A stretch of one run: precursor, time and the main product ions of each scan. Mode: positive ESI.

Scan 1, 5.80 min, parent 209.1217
Main peaks (>20%): 131.0005	149.0128	167.0223	209.1200
Other peaks (<20%): 84.9627	93.0669	105.0352	125.9882	143.9964	148.8171	149.0624	154.9989	155.0870	158.0030	172.1020	181.1003	182.1187	203.1829

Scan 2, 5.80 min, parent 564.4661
Main peaks (>20%): 564.4644
Other peaks (<20%): 86.0979	175.1130	265.1452	270.2787	303.2036	321.1736	321.2031	343.1978	376.1125	379.1975	396.0032	464.3143	477.2779	482.0804	546.4417	556.3487	562.4478

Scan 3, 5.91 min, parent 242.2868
Main peaks (>20%): 85.1025	242.2889
Other peaks (<20%): 81.0690	143.9935	144.0882	175.9720	197.0081

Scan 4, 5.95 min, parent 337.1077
Main peaks (>20%): 121.0980	187.1646	196.0366	197.1078	231.1036	235.1366	252.9487	254.8706	266.0367	279.0940	286.0077	291.1472	294.9030	296.9856	307.0324	330.0591	335.1606	335.2443

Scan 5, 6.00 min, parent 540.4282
Main peaks (>20%): 270.2807	540.4266
Other peaks (<20%): 86.0975	169.0860	170.0945	184.0774	197.0783	212.2447	236.9534	250.1272	271.2824	288.2857	367.3256	395.4865	404.9948	426.4652	457.3387	510.0070

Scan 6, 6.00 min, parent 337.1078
Main peaks (>20%): 154.0644	186.9930	198.0651	230.9897	243.0515	245.9866	259.0202	276.9084	282.2508	303.1267	307.1842	312.2220	313.1383	315.8047	335.1106	335.1539	335.2283
Other peaks (<20%): 285.2110

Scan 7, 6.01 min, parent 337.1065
Main peaks (>20%): 337.1075
Other peaks (<20%): 152.9802	216.9632	224.9351	262.9165	268.0657	272.0077	272.1346	289.1634	293.8819	295.1884	303.2439	319.2976	335.2242	335.2894

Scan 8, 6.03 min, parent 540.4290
Main peaks (>20%): 270.2798	540.4271
Other peaks (<20%): 155.1128	169.0854	197.0780	268.7368	271.2551	271.2821	288.1327	288.2933	290.0176	297.1791	298.1683	321.1190	363.2475	403.7717	478.3244	519.0106

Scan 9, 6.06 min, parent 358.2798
Main peaks (>20%): 358.2773
Other peaks (<20%): 165.9827	184.0714	254.2822	255.2848	259.1683	263.1450	265.1704	276.9567	281.7141	290.8854	300.2872	312.2803	328.1629	336.1721	343.0877	356.1976	356.2807

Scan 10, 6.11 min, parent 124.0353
Main peaks (>20%): 84.9609	99.9478	124.0358

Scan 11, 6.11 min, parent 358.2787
Main peaks (>20%): 247.0026	358.2804
Other peaks (<20%): 76.0224	95.0851	101.0046	145.0917	171.0980	198.9049	254.2868	265.2743	275.1116	275.8904	280.0144	302.9704	306.0655	338.9950	346.0121	347.9791

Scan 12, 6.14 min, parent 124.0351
Main peaks (>20%): 80.0488	84.9553	96.0450	100.9910	102.9726	108.0251	115.9648	124.0391

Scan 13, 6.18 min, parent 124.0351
Main peaks (>20%): 80.0482	84.9588	105.9642	122.0430

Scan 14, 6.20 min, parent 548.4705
Main peaks (>20%): 219.1774	270.2818	548.4686
Other peaks (<20%): 119.0863	184.0763	203.1485	205.2623	220.1817	271.1688	271.2853	288.2871	305.2075	322.8657	363.6603	408.2425	478.3445	530.4453	545.3984

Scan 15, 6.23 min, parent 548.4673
Main peaks (>20%): 219.1769	270.2816	548.4670
Other peaks (<20%): 139.1135	143.9582	166.8253	184.0578	184.0785	203.1432	204.1584	205.1810	220.1797	259.1703	270.2312	271.2836	275.0644	359.0243	534.4079

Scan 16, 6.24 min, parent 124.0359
Main peaks (>20%): 80.0493	119.9529

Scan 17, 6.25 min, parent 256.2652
Main peaks (>20%): 89.0637	114.9510	116.1075	119.0684	128.1036	162.9158	176.1466	177.1482	178.1485	197.1896	199.1225	203.0020	212.8851	216.2081	219.2247	233.9289	240.9457	254.1949

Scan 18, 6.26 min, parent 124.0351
Main peaks (>20%): 80.0496	84.9577	97.0296

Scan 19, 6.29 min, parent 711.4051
Main peaks (>20%): 711.4073
Other peaks (<20%): 158.9958	184.0509	184.0750	235.1131	405.3428	419.2538	502.5347	536.1467	611.3389	617.2775	624.6796	629.5278	643.8738	647.9603	663.2520	687.3673	709.6700

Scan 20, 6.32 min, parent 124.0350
Main peaks (>20%): 84.9600	109.0406	122.0170

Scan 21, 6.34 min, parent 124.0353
Main peaks (>20%): 102.9723	114.0246	124.0362

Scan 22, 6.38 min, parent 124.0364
Main peaks (>20%): 102.9672	104.0394	114.0225

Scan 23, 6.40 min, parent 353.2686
Main peaks (>20%): 353.2662
Other peaks (<20%): 86.0573	93.0384	95.0173	155.0715	160.0664	199.1541	201.0097	234.8768	251.1710	286.8908	319.9880	331.3080	332.3181	338.9341	346.9803	351.2122	351.6700

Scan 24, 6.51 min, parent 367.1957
Main peaks (>20%): 367.1954
Other peaks (<20%): 137.0616	160.1227	184.0755	197.0563	212.1370	215.0595	255.0910	265.1440	275.0947	295.1406	308.0250	312.2448	338.2536	348.7249	349.2160	365.1320	365.2685

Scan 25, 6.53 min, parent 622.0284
Main peaks (>20%): 622.0314
Other peaks (<20%): 81.0711	210.9276	264.2670	269.9426	282.2869	286.9685	352.1935	368.2045	385.2899	393.9737	461.2830	475.9915	477.9848	495.0826	540.0037	558.0226	618.4145

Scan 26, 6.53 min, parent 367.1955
Main peaks (>20%): 367.1971
Other peaks (<20%): 81.0708	175.1356	184.0667	186.0710	197.0797	227.0600	238.9976	256.1828	262.2649	279.0056	284.8892	288.9546	315.1332	322.9871	323.1133	365.1387	365.2706

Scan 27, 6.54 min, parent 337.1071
Main peaks (>20%): 337.1058
Other peaks (<20%): 152.0628	166.9844	205.2045	224.1036	228.0663	235.1288	247.1148	249.0826	270.9761	279.1585	298.8329	310.8927	314.9741	332.6967	335.1475	335.2993

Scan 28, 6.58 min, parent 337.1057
Main peaks (>20%): 337.1074
Other peaks (<20%): 133.1013	133.9767	159.0531	166.0881	249.1401	259.2146	268.0903	270.1318	292.8776	298.1349	309.2251	317.1822	321.2676	330.2508	335.1813	335.2160	335.3085

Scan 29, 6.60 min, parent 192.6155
Main peaks (>20%): 181.1073	190.1153
Other peaks (<20%): 116.0155	129.0729	130.0435	131.0895	133.0999	137.1363	141.0358	143.0574	151.0723	171.0326	172.0986	176.1058	176.9958	182.1118	187.0078	189.0490

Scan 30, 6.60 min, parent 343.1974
Main peaks (>20%): 343.1946
Other peaks (<20%): 111.1168	132.0142	141.1642	144.1000	147.0120	148.0851	149.1080	177.1685	179.0941	185.1638	218.1168	221.1536	228.2011	281.1058	287.2392	306.2455	332.0855

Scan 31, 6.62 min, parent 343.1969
Main peaks (>20%): 343.1978
Other peaks (<20%): 123.1164	135.0256	136.0620	149.0670	165.0141	185.0452	189.0469	191.0347	207.0455	209.1430	211.0654	247.1365	253.1168	282.1739	285.2842	305.2311	331.1871

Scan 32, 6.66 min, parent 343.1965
Main peaks (>20%): 343.1981
Other peaks (<20%): 163.1532	173.0453	183.0348	193.0549	209.0920	213.1258	223.0651	240.2448	243.0708	259.2363	281.1021	281.1205	287.2354	300.7278	315.0483	325.2873	341.2317

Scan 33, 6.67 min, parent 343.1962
Main peaks (>20%): 343.1942
Other peaks (<20%): 79.0535	97.1085	132.0084	136.0617	152.9858	165.0260	171.0326	183.0672	184.0423	192.9961	219.0550	221.1566	241.2194	265.2591	270.2293	296.9715	305.2493

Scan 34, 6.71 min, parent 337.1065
Main peaks (>20%): 337.1039
Other peaks (<20%): 85.0996	123.0201	131.0043	139.0389	151.0980	154.9608	169.1653	174.9942	215.0394	218.0312	239.8751	246.9893	288.6884	290.9633	292.8593	320.2929	335.2588

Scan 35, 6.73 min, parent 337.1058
Main peaks (>20%): 337.1070
Other peaks (<20%): 184.9900	205.0552	223.0799	224.0404	225.0854	227.2216	244.1303	272.2149	275.1467	292.8789	296.9649	297.2168	316.1397	335.2158

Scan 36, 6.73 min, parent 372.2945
Main peaks (>20%): 268.3040	357.3222	372.2983
Other peaks (<20%): 74.9306	121.1006	135.1208	149.1364	167.0730	181.1610	211.8248	247.2483	257.1888	285.0232	319.0905	326.2107	327.3065	356.3270	365.9854

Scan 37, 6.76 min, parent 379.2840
Main peaks (>20%): 379.2799
Other peaks (<20%): 86.0950	89.0603	150.0127	165.0161	167.1297	192.9673	262.9779	290.0710	296.9878	331.2751	337.2110	342.0934	343.1933	355.2500	356.2070	361.2400	377.2758

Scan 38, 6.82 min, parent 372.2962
Main peaks (>20%): 268.3017	372.2965
Other peaks (<20%): 106.0516	123.0097	135.1181	149.1024	229.0861	257.0017	268.2679	269.2983	311.2947	326.2851	327.2999	347.0266	348.0002	355.2467	357.2857	370.3650

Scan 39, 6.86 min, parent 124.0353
Main peaks (>20%): 123.0561	124.0595
Other peaks (<20%): 124.0872

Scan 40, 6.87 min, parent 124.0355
Main peaks (>20%): 84.0293

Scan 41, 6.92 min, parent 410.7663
Main peaks (>20%): 331.2206	343.2008	361.2021	397.0010	410.7677
Other peaks (<20%): 199.0412	204.0400	217.0799	246.9520	293.8831	338.9361	340.8411	342.3124	344.2022	359.2388	362.2173	396.7780	408.2632

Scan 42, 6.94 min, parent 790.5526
Main peaks (>20%): 184.0752	786.6022
Other peaks (<20%): 125.0006	164.0108	185.0782	186.0778	352.2878	603.5385	605.5501	606.5544	607.5605	649.5188	651.5367	747.4848	787.6092	788.5512	788.6084

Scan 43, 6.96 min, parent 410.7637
Main peaks (>20%): 163.0155	343.1946	361.2075	408.2610	410.7611
Other peaks (<20%): 86.0853	101.0687	157.0481	210.0609	213.0602	229.1513	239.0662	255.9634	274.1180	339.1815	344.2048	368.2144	369.1940

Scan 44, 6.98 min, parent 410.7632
Main peaks (>20%): 343.1960	361.2069	410.7640
Other peaks (<20%): 86.0948	87.0992	125.0039	163.0173	184.0784	217.0402	224.1074	313.7194	331.2106	339.2123	344.2100	357.2344	367.1894	387.7661	408.7682

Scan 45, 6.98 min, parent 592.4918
Main peaks (>20%): 298.3129	592.4924
Other peaks (<20%): 184.0767	193.1005	299.3155	321.2063	322.2113	378.2606	383.0758	403.0593	411.2519	454.7485	478.3295	483.7141	517.1824	531.2829	544.8777	574.4810

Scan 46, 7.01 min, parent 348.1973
Main peaks (>20%): 219.1762	348.1974
Other peaks (<20%): 121.1056	127.0041	189.1324	203.1502	219.1178	220.1778	236.1217	263.1386	279.0909	294.3168	311.1200	313.1404	317.1451	335.1570	336.1140	337.1379

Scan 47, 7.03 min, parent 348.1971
Main peaks (>20%): 219.1745	348.1980
Other peaks (<20%): 136.0627	161.0977	173.8180	187.1171	203.1434	205.0453	219.1350	220.1783	235.1742	236.1200	302.1590	303.2725	309.1736	317.1431	335.1598	336.1548

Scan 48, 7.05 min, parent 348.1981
Main peaks (>20%): 219.1776	335.1540	348.1977
Other peaks (<20%): 133.9154	136.0617	145.0174	161.1294	203.1440	204.1475	220.1725	245.1232	274.0703	275.0995	295.0051	296.8013	299.1159	334.1440	336.1632

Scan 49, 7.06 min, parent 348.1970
Main peaks (>20%): 219.1777	335.1545	348.1964
Other peaks (<20%): 121.0329	121.1075	151.0987	174.9939	203.1446	217.1033	220.1809	231.1396	243.1420	248.0964	256.0265	273.1120	299.1462	333.2933	336.1620

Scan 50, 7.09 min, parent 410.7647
Main peaks (>20%): 343.1925	361.2073	410.7618
Other peaks (<20%): 95.0676	118.9227	163.0150	184.0404	255.1811	313.2132	331.2186	339.2231	343.1077	344.1994	357.2030	362.2034	367.2053	399.7736	405.1996

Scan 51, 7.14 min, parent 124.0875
Main peaks (>20%): 123.0555
Other peaks (<20%): 124.0403	124.0602	124.0827

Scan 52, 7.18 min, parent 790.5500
Main peaks (>20%): 184.0744
Other peaks (<20%): 125.0003	185.0795	352.2859	603.5342	605.5559	649.5110	651.5242	786.6001	787.6068	788.5075	788.6202	790.5436

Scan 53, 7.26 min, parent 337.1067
Main peaks (>20%): 337.1081
Other peaks (<20%): 84.9620	165.0074	174.8934	189.1352	202.9626	205.9656	226.9450	250.9002	256.9698	268.8854	303.9479	307.8923	309.8575	313.2103	335.2266	335.2614	335.3153

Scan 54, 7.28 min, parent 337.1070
Main peaks (>20%): 335.2533	337.1064
Other peaks (<20%): 105.0669	115.0362	145.1044	177.0604	220.0970	224.8813	251.0831	272.8915	288.8538	298.8349	308.8523	308.9757	313.2079	313.9010	331.2231	332.2224

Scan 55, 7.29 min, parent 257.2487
Main peaks (>20%): 257.2481
Other peaks (<20%): 89.0572	96.9731	97.1021	103.0743	106.0659	111.1169	117.0926	123.1237	149.1330	173.1547	184.0717	185.1496	187.1646	201.1872	215.1935	219.1699	222.8741

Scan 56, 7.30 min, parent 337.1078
Main peaks (>20%): 313.2043	331.2137	332.2167	337.1066
Other peaks (<20%): 119.0761	183.1107	294.2299	295.1951	298.2766	303.2345	303.7428	314.7560	319.1169	331.2535	333.2130	333.8758	335.2246	335.2610

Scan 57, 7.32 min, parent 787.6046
Main peaks (>20%): 184.0747
Other peaks (<20%): 125.0004	185.0779	605.5514	783.5729	784.5751	785.5781	787.6058

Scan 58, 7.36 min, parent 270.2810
Main peaks (>20%): 270.2845
Other peaks (<20%): 111.0453	118.9832	136.9802	177.0162	198.1109	205.9810	233.2286	242.1984

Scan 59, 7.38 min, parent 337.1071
Main peaks (>20%): 331.2168	337.1086
Other peaks (<20%): 95.0101	113.9864	125.0222	154.9928	257.2535	269.9269	275.2507	288.3590	294.2456	313.2010	317.1979	332.2189	332.8392	335.1990	335.2222	335.2949

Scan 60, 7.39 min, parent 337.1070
Main peaks (>20%): 303.7430	331.2160	337.1064
Other peaks (<20%): 111.1138	123.0590	155.0005	239.2301	287.2017	290.8816	295.8420	303.2365	306.2412	312.2494	313.2127	331.1543	335.1385	335.1707	335.2304

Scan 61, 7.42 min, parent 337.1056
Main peaks (>20%): 313.2061	337.1034
Other peaks (<20%): 155.0048	204.1249	293.1461	294.7330	329.1966	331.2180	332.2124	335.1906	335.2299

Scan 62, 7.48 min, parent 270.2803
Main peaks (>20%): 270.2804
Other peaks (<20%): 168.9937	178.9853	184.1108	195.0174	224.0477	229.0108	242.2031	248.1585

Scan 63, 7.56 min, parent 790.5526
Main peaks (>20%): 184.0743
Other peaks (<20%): 125.0017	185.0799	186.0777	603.5419	605.5524	606.5530	786.6048	787.6042	788.6160	790.5482

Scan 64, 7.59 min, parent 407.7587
Main peaks (>20%): 86.0987	125.0081	226.1321	283.1471	331.2219	339.2194	343.1996	344.1963	357.2346	361.2165	367.1963	368.2019
Other peaks (<20%): 113.1351	116.9063	162.9798	200.9698	363.2158	385.2805

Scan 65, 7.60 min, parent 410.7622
Main peaks (>20%): 339.2178	343.1964	361.2084	410.7621
Other peaks (<20%): 83.0937	154.9451	157.0220	184.0816	193.0708	240.1018	321.2219	331.2167	339.2507	340.2287	354.2123	357.2387	386.2704	408.2611

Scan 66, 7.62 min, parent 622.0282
Main peaks (>20%): 622.0301
Other peaks (<20%): 93.0722	117.0958	167.0376	245.9408	254.9253	285.9588	289.9424	339.2199	351.9571	413.9774	415.9751	475.9959	478.3335	540.0035	558.0067	574.1935	619.3876

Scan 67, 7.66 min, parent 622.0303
Main peaks (>20%): 622.0289
Other peaks (<20%): 117.0782	117.0912	228.9157	229.9897	245.9407	274.0939	291.9446	309.9598	331.0443	331.9522	349.2667	423.2353	476.0106	477.9928	540.0065	606.8361	619.3768

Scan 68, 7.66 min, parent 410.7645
Main peaks (>20%): 163.0194	339.2274	343.1926	361.2056
Other peaks (<20%): 86.1026	125.0002	160.8917	174.9911	179.9999	223.0792	241.0752	253.1469	331.2216	357.2155	367.2003	377.9622	393.7934	408.2590

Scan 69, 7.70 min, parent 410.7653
Main peaks (>20%): 118.9208	163.0172	256.1428	331.2220	343.1987	344.2009	361.2042	362.2104	368.1992
Other peaks (<20%): 137.1301	140.0665	174.9037	181.0275	193.0224	251.1364	281.1012	348.2501	357.2290

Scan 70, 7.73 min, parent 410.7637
Main peaks (>20%): 163.0198	343.1934	361.2022	410.7671
Other peaks (<20%): 125.1016	153.1729	181.0359	260.9730	281.1033	299.8654	331.2112	340.2224	343.1177	368.2001	386.9429	391.2709	408.2179	408.7681

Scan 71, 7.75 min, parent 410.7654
Main peaks (>20%): 163.0138	181.0329	200.1598	343.1955	344.2039	361.2075	367.2081	410.7621
Other peaks (<20%): 85.1056	130.0570	148.0009	188.0747	281.1997	339.2219	340.2194	344.1396	397.2610	408.2552

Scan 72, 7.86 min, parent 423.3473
Main peaks (>20%): 184.0754	423.3444
Other peaks (<20%): 111.0825	125.0013	199.0261	207.9949	235.0245	287.0894	339.2189	340.2307	343.2010	346.1969	357.2307	361.2151	367.2022	369.2093	420.7801	421.3708

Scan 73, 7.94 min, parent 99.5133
Main peaks (>20%): 74.9335	87.0052	87.9999	97.0102

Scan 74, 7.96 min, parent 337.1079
Main peaks (>20%): 276.8652	335.3197	337.1041
Other peaks (<20%): 197.0183	271.1428	299.1971	299.2292	307.8769	308.8949	313.2132	315.8018	320.2050	331.8748	335.1976	335.2196

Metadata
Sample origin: Mus musculus
MS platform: maXis
Sample: treatment: saline, Streptococcus; material: brain
Data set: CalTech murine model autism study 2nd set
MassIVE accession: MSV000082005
